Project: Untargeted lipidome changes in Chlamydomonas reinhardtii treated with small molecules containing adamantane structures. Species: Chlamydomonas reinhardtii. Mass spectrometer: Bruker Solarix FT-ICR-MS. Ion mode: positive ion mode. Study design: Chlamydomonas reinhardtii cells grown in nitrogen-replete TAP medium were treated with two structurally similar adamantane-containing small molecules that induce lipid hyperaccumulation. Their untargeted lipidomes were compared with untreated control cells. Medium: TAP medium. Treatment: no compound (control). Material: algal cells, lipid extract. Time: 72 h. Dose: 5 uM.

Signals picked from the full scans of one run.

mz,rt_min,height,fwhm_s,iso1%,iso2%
891.540,22.43,2.2e6,13,-,-
1653.026,22.43,1.9e6,11,86,-
1020.648,22.43,1.8e6,15,71,-
726.458,22.44,8.2e6,5,-,-
454.725,22.44,5.4e6,9,73,-
1678.493,22.44,4.1e6,13,100,-
1682.061,22.44,4.0e6,11,38,-
919.532,22.44,3.2e6,19,-,-
1652.913,22.44,2.8e6,13,-,-
993.510,22.44,1.9e6,13,66,-
793.516,22.45,8.5e6,6,24,-
1932.318,22.45,5.1e6,11,-,-
1705.050,22.45,3.7e6,9,109,61
784.544,22.45,3.5e6,7,-,-
912.481,22.45,3.5e6,12,-,-
310.201,22.45,2.9e6,11,45,-
810.447,22.45,2.1e6,13,-,-
811.495,22.45,1.7e6,13,-,-
740.514,22.46,6.0e6,8,42,-
1928.163,22.46,4.3e6,11,-,-
1681.949,22.46,3.5e6,9,60,-
1680.792,22.46,2.9e6,7,-,-
993.614,22.46,2.7e6,9,69,-
1650.919,22.46,2.2e6,11,-,-
919.442,22.46,1.9e6,9,-,-
455.245,22.46,1.9e6,11,-,-
1678.790,22.47,5.3e6,5,-,-
451.738,22.47,4.9e6,16,62,-
935.563,22.47,3.0e6,11,60,-
930.288,22.47,2.6e6,9,59,-
836.487,22.47,2.6e6,5,-,-
451.756,22.47,2.4e6,12,67,-
1636.986,22.47,2.2e6,16,60,-
451.769,22.47,2.2e6,14,58,-
956.431,22.47,2.1e6,23,61,-
396.248,22.48,5.5e6,7,42,-
1488.978,22.48,3.0e6,12,107,-
396.261,22.48,2.1e6,5,-,-
396.270,22.48,1.9e6,9,-,-
1681.826,22.48,1.8e6,5,71,-
